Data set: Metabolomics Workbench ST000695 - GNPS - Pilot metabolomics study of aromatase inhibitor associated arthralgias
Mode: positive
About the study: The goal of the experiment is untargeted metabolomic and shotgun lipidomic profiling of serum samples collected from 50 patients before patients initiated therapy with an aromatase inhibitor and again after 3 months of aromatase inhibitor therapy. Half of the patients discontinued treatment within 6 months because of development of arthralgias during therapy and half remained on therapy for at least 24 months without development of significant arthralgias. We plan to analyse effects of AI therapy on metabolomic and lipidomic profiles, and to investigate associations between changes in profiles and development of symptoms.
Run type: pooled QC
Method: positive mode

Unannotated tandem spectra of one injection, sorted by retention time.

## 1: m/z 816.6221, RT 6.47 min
#Mass	int
184.0731	0.144
758.5656	1.000
808.5815	0.040
816.6113	0.197

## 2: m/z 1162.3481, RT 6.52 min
#Mass	int
184.0731	0.123
746.5629	0.130
747.5659	0.097
758.5642	1.000
759.5679	0.293
760.5707	0.064
780.5515	0.081
781.5414	0.080
782.5625	0.397
783.5703	0.057
784.5777	0.642
785.5862	0.225
808.5816	0.256
1162.3457	0.095

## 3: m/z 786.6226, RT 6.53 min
#Mass	int
125.0000	0.048
184.0729	1.000
185.0761	0.523
186.0777	0.240
784.0611	0.108

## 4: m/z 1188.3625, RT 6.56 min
#Mass	int
184.0726	0.078
772.5789	0.043
773.5844	0.042
784.5809	1.000
785.5841	0.237
786.5895	0.046
806.5634	0.071
807.5694	0.064
808.5787	0.473
809.5849	0.075
1188.3551	0.069

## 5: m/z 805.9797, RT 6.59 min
#Mass	int
184.0729	0.640
185.0762	0.047
623.4984	0.082
747.4844	0.077
784.5797	0.976
785.5823	1.000
786.5858	0.262

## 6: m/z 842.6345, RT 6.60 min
#Mass	int
184.0733	0.111
784.5805	1.000
842.6328	0.151

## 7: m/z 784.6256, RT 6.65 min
#Mass	int
86.0983	0.040
125.0004	0.090
184.0731	1.000
184.9621	0.061
496.3378	0.046
782.0634	0.209

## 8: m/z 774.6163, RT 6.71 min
#Mass	int
184.0737	1.000
185.0769	0.260
186.0782	0.094
385.2735	0.987
390.2761	0.461
508.2813	0.065
633.5209	0.297
756.5251	0.038
758.5608	0.032
759.5710	0.034
772.0941	0.049
772.5807	0.041

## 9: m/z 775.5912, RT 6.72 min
#Mass	int
184.0726	0.589
185.0761	0.181
186.0772	0.125
385.2725	0.831
386.2765	1.000
390.2744	0.458
391.2789	0.360
509.2839	0.067
634.5226	0.484
757.5287	0.081
760.5783	0.151
761.5872	0.113
772.5752	0.125
773.5768	0.105

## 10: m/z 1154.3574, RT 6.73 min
#Mass	int
184.0732	0.448
734.5657	0.416
742.5746	0.400
743.5701	0.176
744.5811	0.464
760.5812	0.680
761.5891	0.284
762.5949	0.219
768.5911	1.000
769.5819	0.369
772.5866	0.598
784.5849	0.249
810.5999	0.206
1154.3463	0.642

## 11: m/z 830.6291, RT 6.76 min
#Mass	int
184.0724	0.199
647.4982	0.050
771.4917	0.057
772.5814	1.000

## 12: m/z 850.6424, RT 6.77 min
#Mass	int
184.0726	0.174
762.5801	0.035
792.5837	1.000
850.6319	0.559

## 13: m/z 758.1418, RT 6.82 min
#Mass	int
184.0734	1.000
185.0768	0.038

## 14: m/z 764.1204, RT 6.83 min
#Mass	int
125.0001	0.043
184.0730	1.000
185.0763	0.379
186.0779	0.314
187.0794	0.039
579.5367	0.139
750.5306	0.031
760.5872	0.070
761.1519	0.031
762.5844	0.059

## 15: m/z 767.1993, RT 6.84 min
#Mass	int
184.0734	1.000
185.0762	0.094
625.5049	0.037
626.5175	0.229
708.4938	0.054
757.6138	0.057
758.5687	0.047
760.5782	0.168
761.5909	0.047
765.0846	0.043

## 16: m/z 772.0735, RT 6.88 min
#Mass	int
184.0733	1.000
185.0764	0.098
600.5063	0.031
723.4881	0.047
724.4862	0.030
760.5826	0.246
761.5862	0.243
772.0745	0.064

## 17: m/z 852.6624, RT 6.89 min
#Mass	int
184.0726	0.115
794.6001	1.000
834.5975	0.038
852.6572	0.160

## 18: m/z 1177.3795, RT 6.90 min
#Mass	int
184.0731	0.146
758.5626	0.079
760.5800	1.000
761.5842	0.343
782.5629	0.190
783.5687	0.158
784.5889	0.166
786.5882	0.163
808.5806	0.151
810.5945	0.516
811.6009	0.168
833.5798	0.089
834.5938	0.371
835.6064	0.101

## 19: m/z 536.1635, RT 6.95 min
#Mass	int
147.0655	0.115
149.0448	0.046
221.0838	0.064
265.0187	0.039
281.0513	1.000
299.0616	0.124
326.9655	0.161
341.0174	0.115
415.0360	0.273
503.1075	0.370
519.1395	0.281
536.1661	0.609

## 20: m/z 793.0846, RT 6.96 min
#Mass	int
184.0742	0.184
651.5319	0.986
652.5337	1.000
758.5587	0.080
782.5782	0.087
786.6019	0.092

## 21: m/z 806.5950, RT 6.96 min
#Mass	int
184.0730	0.378
786.5967	1.000

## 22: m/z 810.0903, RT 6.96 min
#Mass	int
124.9994	0.036
184.0727	1.000
807.9919	0.068

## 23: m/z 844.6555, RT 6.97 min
#Mass	int
184.0732	0.117
786.5964	1.000
844.6474	0.173

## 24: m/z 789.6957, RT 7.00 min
#Mass	int
184.0735	1.000
185.0766	0.459
186.0779	0.323
187.0804	0.039
787.0711	0.057

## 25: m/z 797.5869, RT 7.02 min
#Mass	int
184.0735	0.843
185.0768	0.098
625.5134	0.104
749.5037	0.143
786.5963	1.000
787.6011	0.191
788.6062	0.155
789.6029	0.129
790.6135	0.070

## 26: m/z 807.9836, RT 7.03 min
#Mass	int
184.0737	0.473
185.0764	0.042
749.5076	0.031
786.5990	0.966
787.6021	1.000
788.6030	0.209

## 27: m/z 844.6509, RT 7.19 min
#Mass	int
184.0734	0.112
786.5983	1.000
844.6432	0.220

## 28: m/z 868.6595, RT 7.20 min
#Mass	int
184.0730	0.100
810.5964	1.000

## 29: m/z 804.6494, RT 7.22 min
#Mass	int
184.0724	0.132
253.0890	0.114
746.6018	1.000
804.6558	0.162

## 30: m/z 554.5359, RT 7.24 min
#Mass	int
253.2722	0.033
264.2686	0.213
265.2720	0.375
266.2740	0.206
283.2834	0.056
518.5224	0.099
534.5254	0.034
536.5305	1.000
554.5429	0.162

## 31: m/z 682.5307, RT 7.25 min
#Mass	int
183.1174	0.041
203.1796	0.091
269.2406	0.042
311.2423	0.032
337.2729	0.558
361.2685	0.330
361.2975	0.029
363.2905	0.058
385.2607	0.095
423.3146	0.032
647.3918	0.039
647.5035	0.579
665.5084	0.460
682.5359	1.000

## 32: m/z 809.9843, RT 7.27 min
#Mass	int
184.0734	1.000
185.0742	0.042
626.5172	0.129
750.5081	0.085
750.5593	0.095
762.5952	0.055
764.6010	0.034
784.5717	0.057
785.6431	0.086
787.6074	0.062
788.6040	0.083
791.6427	0.032
807.6307	0.085
807.6485	0.034

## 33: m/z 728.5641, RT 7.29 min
#Mass	int
292.3015	0.013
337.2715	0.017
339.2887	0.418
390.2750	0.208
462.2943	0.027
565.5192	0.014
587.5378	0.154
728.5549	1.000

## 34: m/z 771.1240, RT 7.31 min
#Mass	int
184.0732	1.000
185.0759	0.051
629.5468	0.133
630.5491	0.170
762.5963	0.749
763.5985	0.063

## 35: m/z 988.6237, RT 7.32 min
#Mass	int
184.0727	0.074
628.5950	0.031
629.6046	0.092
794.6010	1.000
953.7127	0.143
971.7171	0.212
988.6277	0.247

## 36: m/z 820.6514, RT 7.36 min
#Mass	int
184.0736	0.327
762.5976	1.000

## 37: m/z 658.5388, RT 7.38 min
#Mass	int
203.1785	0.033
267.2091	0.039
269.2238	0.065
285.2195	0.065
287.2362	0.094
311.2573	0.039
337.2720	0.476
339.2884	0.325
359.2568	0.043
361.2698	0.074
623.4993	0.828
641.5106	0.592
658.5342	1.000

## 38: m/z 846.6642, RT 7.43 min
#Mass	int
184.0736	0.129
788.6108	1.000

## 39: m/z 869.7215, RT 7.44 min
#Mass	int
184.0728	0.150
811.6625	1.000
869.7169	0.121

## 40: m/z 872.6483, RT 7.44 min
#Mass	int
184.0727	0.139
219.1727	0.046
220.1775	0.020
785.5220	0.025
813.6187	0.015
814.6212	0.292
855.6044	0.035
872.6488	1.000

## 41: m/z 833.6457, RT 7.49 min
#Mass	int
184.0730	0.015
650.5803	0.130
774.5711	0.218
775.6171	0.022
788.6135	0.018
833.6465	1.000

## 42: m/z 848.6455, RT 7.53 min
#Mass	int
184.0735	0.151
789.6163	0.019
790.6199	0.168
845.9285	0.006
848.6504	1.000

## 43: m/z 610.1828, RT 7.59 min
#Mass	int
221.0847	0.200
266.9994	0.162
281.0512	0.205
311.2572	0.037
326.9655	0.037
339.2892	0.036
355.0698	1.000
371.1014	0.035
400.9842	0.127
415.0360	0.085
489.0540	0.042
575.5012	0.060
577.1215	0.056
610.1802	0.887

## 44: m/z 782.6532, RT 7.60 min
#Mass	int
184.0732	1.000
262.2529	0.216
584.5728	0.111
599.5027	0.113
602.5845	0.421
620.6030	0.045
641.5690	0.035
723.4901	0.139
723.5455	0.047
764.6352	0.948

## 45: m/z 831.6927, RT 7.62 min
#Mass	int
184.0730	0.289
773.6471	0.662
831.6894	1.000

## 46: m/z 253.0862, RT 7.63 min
#Mass	int
59.0637	0.391
116.9688	0.597
134.9794	0.049
195.0366	1.000

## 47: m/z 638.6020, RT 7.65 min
#Mass	int
283.2632	0.120
311.2940	0.136
509.1808	0.009
621.3094	0.026
638.6041	1.000

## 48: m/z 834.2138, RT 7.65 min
#Mass	int
184.0728	0.154
221.0850	0.148
534.9689	0.314
608.9862	0.129
623.0392	0.296
651.5277	0.090
697.0572	0.109
711.1090	0.466
727.1412	0.316
774.5717	0.130
775.5645	0.111
799.1731	0.132
817.1883	0.927
834.2140	1.000

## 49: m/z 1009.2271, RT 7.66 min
#Mass	int
59.0627	0.053
184.0734	0.137
814.6200	0.572
814.6888	0.034
815.6309	1.000
821.6179	0.065
1009.2291	0.887

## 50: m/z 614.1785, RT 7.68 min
#Mass	int
221.0833	0.018
223.0831	0.030
268.9987	0.032
283.0483	0.039
355.0692	0.030
356.0688	0.047
357.0683	0.161
358.0677	0.077
359.0666	0.113
402.9856	0.016
404.9799	0.020
417.0387	0.015
581.1254	0.020
614.1790	1.000

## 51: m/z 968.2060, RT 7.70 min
#Mass	int
184.0737	0.108
534.9648	0.104
668.9493	0.241
683.0040	0.124
757.0189	0.310
771.0612	0.071
773.6445	0.214
774.6102	0.091
774.6376	0.170
774.6682	0.181
845.0919	0.900
861.1250	0.839
951.1730	0.254
968.2020	1.000

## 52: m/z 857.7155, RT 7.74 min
#Mass	int
116.9678	0.036
184.0737	0.159
195.0364	0.678
799.6641	1.000
857.7040	0.199

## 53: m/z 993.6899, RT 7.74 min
#Mass	int
184.0734	0.100
799.6646	1.000
993.6919	0.247

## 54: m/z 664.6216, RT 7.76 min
#Mass	int
309.2791	0.093
311.2924	0.111
439.2047	0.025
440.2092	0.044
495.2614	0.056
496.2661	0.130
551.3311	0.031
552.3310	0.135
565.5572	0.014
607.3807	0.016
608.3937	0.169
646.6172	0.014
662.4636	0.011
664.6196	1.000

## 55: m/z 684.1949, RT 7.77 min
#Mass	int
221.0850	0.257
341.0102	0.097
355.0658	0.224
400.9804	0.061
411.3110	0.159
429.0876	0.217
475.0020	0.076
610.4114	0.108
651.1276	0.122
651.1530	0.178
667.1586	0.158
667.1968	0.270
667.4574	0.225
684.1966	1.000

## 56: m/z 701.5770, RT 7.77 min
#Mass	int
59.0631	0.987
184.0769	1.000

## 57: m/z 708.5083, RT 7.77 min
#Mass	int
369.3480	0.075
495.2608	0.225
551.3293	0.215
607.3908	0.264
663.4484	0.912
667.2380	0.410
708.5098	1.000

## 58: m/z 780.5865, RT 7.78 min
#Mass	int
184.0745	0.024
307.2969	0.016
389.3037	0.249
392.2918	0.113
512.3115	0.028
597.4856	0.038
639.5711	0.078
721.4782	0.038
722.5921	0.008
780.5824	1.000

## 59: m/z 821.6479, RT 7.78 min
#Mass	int
184.0725	0.027
185.0798	0.007
638.5801	0.097
761.4291	0.009
762.5753	0.174
762.6256	0.006
763.6014	0.151
792.1203	0.010
813.6465	0.009
821.6421	1.000

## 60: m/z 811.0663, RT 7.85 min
#Mass	int
184.0736	0.394
626.5831	0.259
627.5854	0.595
628.5947	0.036
750.5737	0.274
751.5768	1.000
787.6690	0.121
808.0452	0.031

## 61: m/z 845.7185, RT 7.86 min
#Mass	int
184.0740	0.182
787.6649	1.000
845.7176	0.149

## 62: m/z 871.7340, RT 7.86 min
#Mass	int
184.0739	0.165
813.6810	1.000
871.7335	0.125

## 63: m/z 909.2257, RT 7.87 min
#Mass	int
341.0175	0.048
355.0670	0.070
356.0712	0.065
371.1029	0.082
372.1000	0.051
445.1225	0.057
698.0617	0.089
786.1268	0.177
801.1537	0.058
802.1554	0.244
850.6635	0.116
851.6591	0.120
892.2224	0.044
909.2373	1.000

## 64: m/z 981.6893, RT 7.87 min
#Mass	int
184.0739	0.130
787.6655	1.000
981.6941	0.190

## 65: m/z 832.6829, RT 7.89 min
#Mass	int
184.0737	0.147
649.5142	0.035
773.5052	0.039
774.6338	1.000

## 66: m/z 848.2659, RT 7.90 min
#Mass	int
184.0737	0.197
267.0005	0.035
281.0518	0.066
297.0845	0.029
341.0181	0.096
355.0695	0.324
371.1012	0.353
429.0889	0.143
445.1197	0.203
503.1055	0.031
519.1368	0.040
789.6691	0.094
790.6290	0.295
848.2703	1.000

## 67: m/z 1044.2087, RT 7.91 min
#Mass	int
184.0746	0.081
831.0439	0.115
833.0331	0.105
849.6463	0.067
850.6637	1.000
863.1201	0.056
905.0554	0.131
919.1259	0.057
921.1089	0.268
937.1359	0.209
993.1368	0.078
1009.1621	0.169
1027.1697	0.059
1044.2107	0.644

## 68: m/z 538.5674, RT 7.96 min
#Mass	int
59.0647	0.280
135.1151	0.012
195.0282	0.057
497.2861	0.023
503.5113	0.102
521.5168	0.092
538.5714	1.000

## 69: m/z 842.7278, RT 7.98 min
#Mass	int
59.0628	0.033
184.0737	0.294
185.0755	0.034
766.6516	0.088
784.5825	1.000
813.6811	0.040
835.6680	0.097

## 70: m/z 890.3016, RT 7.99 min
#Mass	int
59.0634	0.103
184.0741	0.252
696.6495	0.084
808.5610	0.019
808.6072	0.039
824.6619	0.059
831.5355	0.215
832.6418	0.078
832.6724	0.059
835.6378	0.039
838.1569	0.039
838.6328	0.131
860.1259	0.080
890.2946	1.000

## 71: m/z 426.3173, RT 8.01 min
#Mass	int
87.0425	0.018
101.0604	0.102
118.9222	0.026
136.9322	0.020
159.0983	0.016
162.9463	0.078
180.9503	0.053
262.2486	0.056
402.3058	0.035
409.2812	0.237
411.3108	0.026
417.3139	0.170
417.8208	0.018
426.3222	1.000

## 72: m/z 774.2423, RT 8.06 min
#Mass	int
184.0727	0.352
221.0833	0.258
281.0514	0.054
341.0176	0.092
355.0694	0.158
400.9832	0.154
429.0879	0.094
475.0026	0.175
489.0536	0.148
563.0722	0.229
651.1434	0.720
667.1741	1.000
757.2262	0.200
774.2482	0.336

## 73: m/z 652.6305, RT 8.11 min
#Mass	int
59.0631	0.106
263.2400	0.043
337.2748	0.040
339.2874	0.051
353.2700	0.044
355.2838	0.415
379.2843	0.219
407.3102	0.057
435.3503	0.107
519.4401	0.067
547.4726	0.082
575.5073	0.126
617.5458	0.098
652.6265	1.000

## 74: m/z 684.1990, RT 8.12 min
#Mass	int
147.0661	0.068
207.0328	0.124
221.0848	0.283
266.9996	0.119
281.0516	0.189
295.1032	0.081
341.0175	0.533
355.0699	0.604
359.0287	0.116
400.9847	0.136
429.0870	1.000
475.0027	0.052
489.0546	0.068
684.1985	0.812

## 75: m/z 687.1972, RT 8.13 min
#Mass	int
221.0842	0.053
341.0181	0.094
342.0189	0.128
343.0162	0.157
344.0165	0.112
355.0699	0.057
356.0709	0.091
357.0685	0.103
358.0680	0.082
429.0877	0.073
430.0892	0.187
431.0869	0.238
432.0869	0.301
687.1975	1.000

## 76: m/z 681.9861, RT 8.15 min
#Mass	int
59.0630	1.000
60.0671	0.294
311.3032	0.210
369.3455	0.163
428.0128	0.105
496.2908	0.182
497.2549	0.114
552.3278	0.224
553.3236	0.224
622.0148	0.102
664.4451	0.350
664.4683	0.368
665.4203	0.105
665.4567	0.456

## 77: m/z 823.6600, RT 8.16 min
#Mass	int
640.5971	0.133
764.5900	0.237
823.6617	1.000

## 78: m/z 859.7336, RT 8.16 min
#Mass	int
184.0735	0.171
801.6799	1.000
859.7258	0.167

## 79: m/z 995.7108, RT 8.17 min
#Mass	int
184.0737	0.125
801.6797	1.000
995.7094	0.248

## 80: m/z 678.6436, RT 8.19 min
#Mass	int
59.0638	0.097
379.2833	0.123
381.2997	0.133
383.3311	0.012
435.3465	0.011
489.3978	0.019
517.4269	0.032
545.4509	0.019
573.4941	0.021
601.5106	0.122
602.5605	0.013
661.5135	0.014
661.5471	0.048
678.6460	1.000

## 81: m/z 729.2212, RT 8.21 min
#Mass	int
59.0633	0.136
184.0683	0.007
446.9842	0.007
711.5875	0.023
729.2236	1.000

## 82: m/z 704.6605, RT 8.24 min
#Mass	int
59.0632	0.113
184.0725	0.079
185.0781	0.012
317.2087	0.011
335.2215	0.011
336.2260	0.012
369.3472	0.022
370.3570	0.033
450.9793	0.008
626.9886	0.017
628.5999	0.036
645.0003	0.009
646.6180	0.013
704.6619	1.000

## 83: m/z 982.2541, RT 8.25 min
#Mass	int
281.0518	0.037
341.0171	0.043
355.0680	0.122
371.1015	0.143
429.0883	0.081
445.1194	0.091
503.1037	0.017
519.1317	0.020
785.1324	0.016
788.6085	0.033
859.1436	0.020
875.1812	0.039
964.7529	0.018
982.2490	1.000

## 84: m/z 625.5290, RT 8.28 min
#Mass	int
59.0633	0.203
195.0333	0.165
207.0278	0.049
221.0856	0.057
237.0830	0.306
295.1020	0.078
296.1040	0.064
296.2949	0.051
370.1246	0.055
371.0565	0.046
431.1133	0.176
590.5248	0.071
608.2078	0.074
625.5281	1.000

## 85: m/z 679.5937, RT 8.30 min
#Mass	int
59.0628	0.224
250.2527	0.037
381.3052	0.012
383.3152	0.015
384.3175	0.013
405.2955	0.013
406.3084	0.014
574.4868	0.017
602.5138	0.013
616.5996	0.063
634.6083	0.031
644.5288	0.016
662.5283	0.022
679.5916	1.000

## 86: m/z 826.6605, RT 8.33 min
#Mass	int
184.0732	0.231
654.6078	0.068
778.6025	0.141
815.6938	0.538
816.6992	0.035
826.6647	1.000

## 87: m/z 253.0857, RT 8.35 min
#Mass	int
59.0640	0.385
116.9689	0.627
134.9797	0.053
195.0366	1.000
253.0896	0.094

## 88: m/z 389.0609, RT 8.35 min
#Mass	int
116.9690	0.270
195.0364	1.000
371.0541	0.192
389.0659	0.074

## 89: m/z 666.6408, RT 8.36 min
#Mass	int
59.0641	0.015
264.2686	0.008
282.2850	0.009
311.2935	0.196
337.2707	0.025
369.3398	0.043
590.5682	0.008
630.6021	0.015
631.5585	0.128
648.6254	0.050
666.6353	1.000

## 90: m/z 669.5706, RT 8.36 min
#Mass	int
59.0642	0.213
312.2898	0.009
312.3008	0.032
313.2938	0.013
651.6345	0.044
666.6423	0.032
669.5770	1.000

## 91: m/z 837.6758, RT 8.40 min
#Mass	int
654.6132	0.105
778.6042	0.225
837.6770	1.000
